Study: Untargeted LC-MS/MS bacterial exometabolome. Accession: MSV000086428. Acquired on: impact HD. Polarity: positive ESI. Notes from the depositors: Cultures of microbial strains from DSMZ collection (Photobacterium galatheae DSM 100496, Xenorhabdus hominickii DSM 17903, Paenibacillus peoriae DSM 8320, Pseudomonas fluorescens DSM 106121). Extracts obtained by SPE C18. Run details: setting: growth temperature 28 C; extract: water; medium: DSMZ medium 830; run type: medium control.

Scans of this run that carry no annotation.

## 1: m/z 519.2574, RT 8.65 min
519.2580 100
517.3774 5
104.9519 3
517.3068 3
123.0010 3
197.0496 2
337.0985 2
195.0739 2
209.0473 2
352.1758 2
255.0987 2
517.2715 2
165.0183 2
235.1188 2
237.0896 2
517.2194 2
287.1169 1
175.0052 1

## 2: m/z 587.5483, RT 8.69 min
587.5484 100
585.5340 13
519.2579 6
520.2674 4
585.4662 3
318.9120 3
104.9485 3
313.1496 3
584.5240 3
123.0023 3
245.0542 3
585.3270 3
337.0859 3
197.0504 3
186.9683 3
269.1251 2
134.9644 2
181.0503 2

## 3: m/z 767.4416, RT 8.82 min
685.4357 100
686.4415 43
102.0842 15
687.4459 11
765.4177 5
104.0631 4
688.4462 4

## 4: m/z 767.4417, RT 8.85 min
685.4385 100
686.4406 65
102.0843 14
687.4467 13

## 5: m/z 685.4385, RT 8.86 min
685.4388 100

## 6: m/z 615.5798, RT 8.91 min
615.5802 100
613.5660 4
613.3315 3
132.9500 3
369.1720 3
223.0711 3
613.4670 3
559.5197 3
313.1579 3
367.1567 3
613.4000 2
123.0022 2
181.0523 2
337.0963 2
329.1479 2
267.0995 2
197.0518 2
175.0060 2

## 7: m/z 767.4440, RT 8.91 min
685.4393 100
686.4408 46
687.4376 14
102.0840 11
104.0641 4
765.4311 3

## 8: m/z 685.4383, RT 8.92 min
685.4384 100

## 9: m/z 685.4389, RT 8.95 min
685.4394 100

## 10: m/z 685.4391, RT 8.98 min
685.4392 100

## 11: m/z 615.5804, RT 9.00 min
615.5801 100
613.3533 2
181.0561 2
613.4146 2
329.1379 2
559.5134 2
613.5621 2
381.1762 2
255.1046 1
557.4201 1
351.1723 1
369.1806 1
268.9784 1
122.9997 1
237.0896 1
441.2341 1
253.1201 1
295.1277 1

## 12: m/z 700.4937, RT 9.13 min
163.9757 100
523.4691 79
537.4821 73
120.9260 65
700.4965 62
545.4515 52
559.4665 44
657.4466 40
524.4754 39
643.4332 39
538.4891 25
615.5863 22
560.4749 21
546.4506 20
177.9947 19
644.4337 17
401.1993 16
658.4504 13

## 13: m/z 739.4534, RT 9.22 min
739.4524 100
198.9471 51
475.2395 9
497.2181 7
216.9594 6
476.2358 3
163.9765 3
423.1757 3
288.1794 3
199.9496 3
519.2463 3
346.7729 3
287.1778 2
74.0475 2
597.4871 2
599.5015 2
319.1053 2
184.8616 2

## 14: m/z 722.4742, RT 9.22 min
722.4745 100
685.4359 87
686.4437 38
181.9650 14
401.1977 10
185.9609 8
194.9757 8
665.4159 6
415.2095 6
301.2029 6
196.9782 5
466.2192 5
666.4214 5
679.4300 4
184.8598 4
167.9536 4
423.1738 4
719.4637 4

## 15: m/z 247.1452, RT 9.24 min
124.0471 100
148.0513 20
165.0818 12
184.8582 10
125.0493 5
107.9237 5
107.0205 4
104.9480 4
190.0827 3

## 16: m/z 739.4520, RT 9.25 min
739.4521 100
198.9464 50
216.9602 10
497.2204 8
475.2339 7
163.9782 5
498.2224 3
199.9495 3
287.1805 2
519.2548 2
423.1788 2
697.4800 2
184.8592 2
601.5188 2

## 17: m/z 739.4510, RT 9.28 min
739.4534 100
198.9473 47
216.9605 9
475.2384 8
497.2216 6
287.1801 6
184.8568 4
300.7896 4
242.8244 3
302.7871 3
200.9509 3
476.2383 3
601.5163 2
464.6974 2
577.5178 2
665.4175 2
736.4935 2
120.9271 2

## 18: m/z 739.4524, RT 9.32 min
739.4525 100
198.9469 49
475.2354 7
497.2179 5
184.8614 5
287.1795 5
216.9604 4
300.7896 4
163.9757 4
140.0288 3
404.7371 3
446.7053 3
416.7181 3
423.1830 2
200.9532 2
346.7756 2
242.8273 2
400.7115 2

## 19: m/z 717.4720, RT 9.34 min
194.9754 100
523.4665 27
228.9603 26
717.4752 16
308.8624 8
268.9811 7
184.8593 7
524.4731 7
195.9773 7
246.9039 6
244.9314 6
545.4535 6
120.9281 6
246.9285 6
390.8715 5
538.4860 5
324.8390 5
560.4675 5

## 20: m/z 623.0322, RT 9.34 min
228.9600 100
623.0328 20
540.0047 18
214.9418 17
186.9673 10
392.9830 8
308.8638 6
229.9615 6
475.9848 6
477.9839 6
230.9338 5
558.0117 5
226.8509 5
266.8715 4
378.9602 4
415.9642 3
268.9799 3
455.9805 3

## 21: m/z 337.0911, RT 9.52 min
104.9492 100
186.9665 25
90.9313 13
172.9499 12
110.0284 10
337.0886 9
175.0029 5
105.9530 4
254.9639 3

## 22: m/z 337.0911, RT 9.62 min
110.0290 100
292.9685 77
244.1429 33
274.9537 32
147.0768 25
337.0897 24
98.9312 24
256.9436 23
130.0478 21
129.0640 20
116.9439 19
70.0130 18
134.9589 16
252.9484 15
84.0326 14
120.0407 13
217.1077 12
111.0316 11

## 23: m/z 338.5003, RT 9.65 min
110.0287 100
292.9688 97
244.1441 75
274.9544 54
147.0782 40
129.0637 29
70.0135 27
266.1414 19
84.0324 18
217.1084 16
256.9407 16
293.9702 15
252.9506 14
226.1064 13
120.0400 12
248.1287 12
226.1317 12
139.0879 12

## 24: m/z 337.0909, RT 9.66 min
110.0291 100
292.9678 87
274.9575 53
244.1440 50
70.0128 35
84.0320 28
98.9309 28
116.9449 24
129.0641 23
147.0785 21
252.9496 19
120.0407 15
256.9421 15
337.0905 14
266.1403 13
130.0493 13
134.9605 12
217.1077 10

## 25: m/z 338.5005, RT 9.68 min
110.0285 100
244.1429 73
292.9673 70
147.0784 33
274.9558 31
129.0637 23
266.1423 20
70.0135 19
130.0471 15
217.1078 14
120.0412 14
245.1453 13
226.1309 13
313.1697 11
240.1060 10
256.9449 9
84.0326 9
226.1027 9

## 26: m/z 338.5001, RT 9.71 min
110.0292 100
244.1436 81
292.9676 62
147.0774 32
274.9574 29
129.0640 27
70.0126 23
217.1085 22
84.0325 22
266.1419 20
130.0479 19
155.0598 12
245.1459 11
248.1306 11
120.0403 11
313.1707 10
226.1049 10
203.0900 9

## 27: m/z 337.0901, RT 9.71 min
110.0289 100
292.9685 49
244.1434 31
129.0643 22
70.0129 21
147.0776 18
98.9309 18
130.0488 17
84.0321 17
274.9572 17
120.0400 14
217.1096 11
337.0924 10
116.9452 8
256.9422 8
134.9593 8
248.1286 7
111.0303 6

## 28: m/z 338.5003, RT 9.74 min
110.0289 100
244.1436 88
292.9684 56
147.0777 43
129.0631 42
274.9547 25
120.0403 24
84.0326 23
70.0136 21
217.1076 17
130.0487 17
266.1422 15
245.1471 12
184.0789 11
248.1295 11
240.1076 10
182.0805 10
226.1294 10

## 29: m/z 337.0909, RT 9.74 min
110.0292 100
244.1434 41
292.9673 31
147.0781 24
84.0330 22
120.0405 20
70.0138 20
129.0631 19
98.9315 18
274.9554 17
130.0480 15
217.1077 13
116.9458 10
266.1393 10
248.1288 9
139.0862 8
256.9430 8
337.0923 8

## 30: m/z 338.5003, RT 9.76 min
110.0289 100
244.1438 77
292.9676 42
70.0130 31
147.0774 31
129.0639 21
217.1076 19
84.0325 19
274.9549 19
266.1411 15
130.0484 14
120.0404 14
155.0596 11
245.1475 10
98.9318 10
226.1298 9
313.1710 9
203.0902 8

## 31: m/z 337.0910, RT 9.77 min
110.0286 100
292.9681 43
244.1433 40
70.0130 27
147.0772 26
129.0634 18
130.0479 16
98.9299 16
84.0326 15
116.9457 14
274.9572 13
266.1401 13
337.0908 10
120.0406 10
248.1292 9
217.1103 9
256.9436 8
252.9479 8

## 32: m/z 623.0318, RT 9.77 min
623.0327 100
540.0035 77
477.9846 33
558.0142 29
475.9864 17
455.9798 16
393.9623 14
413.9678 11
415.9648 10
331.9386 9
541.0029 9
351.9478 5
289.9265 5
559.0153 4
395.9576 4

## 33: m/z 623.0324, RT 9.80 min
623.0320 100
540.0023 88
477.9838 35
558.0132 27
475.9861 21
455.9810 16
393.9603 13
413.9682 12
415.9644 11
331.9400 9
541.0042 8
351.9463 8
289.9268 5
353.9426 5
457.9788 4
329.9426 4
395.9571 4
290.9100 4

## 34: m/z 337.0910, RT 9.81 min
110.0291 100
244.1426 40
292.9681 30
70.0130 27
147.0777 27
84.0326 21
129.0647 19
274.9565 18
130.0482 17
98.9301 14
120.0409 13
217.1081 12
266.1390 12
116.9459 11
111.0330 9
139.0876 8
313.1714 8
337.0888 8

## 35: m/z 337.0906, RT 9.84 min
110.0288 100
244.1448 35
292.9682 25
70.0129 23
147.0775 22
120.0407 21
129.0640 20
84.0327 20
98.9314 16
266.1429 14
274.9564 14
130.0477 13
217.1089 13
111.0321 10
337.0914 9
245.1465 7
248.1290 7
116.9447 7

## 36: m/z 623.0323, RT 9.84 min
623.0321 100
540.0031 76
477.9841 29
558.0151 27
475.9874 16
393.9614 14
455.9811 12
413.9681 10
415.9631 10
541.0043 8
331.9407 7
351.9481 5
457.9788 4
289.9254 4

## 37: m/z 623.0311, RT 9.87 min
623.0321 100
540.0034 82
477.9843 29
558.0147 29
393.9607 16
455.9803 14
475.9881 14
415.9637 13
413.9658 12
331.9386 9
541.0083 8
351.9474 5
457.9733 4

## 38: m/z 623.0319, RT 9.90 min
623.0316 100
540.0024 85
558.0151 36
477.9827 32
475.9872 19
393.9605 18
455.9808 16
413.9673 13
415.9622 12
541.0034 9
351.9464 8
331.9408 7
289.9272 5
457.9773 5
269.9164 4
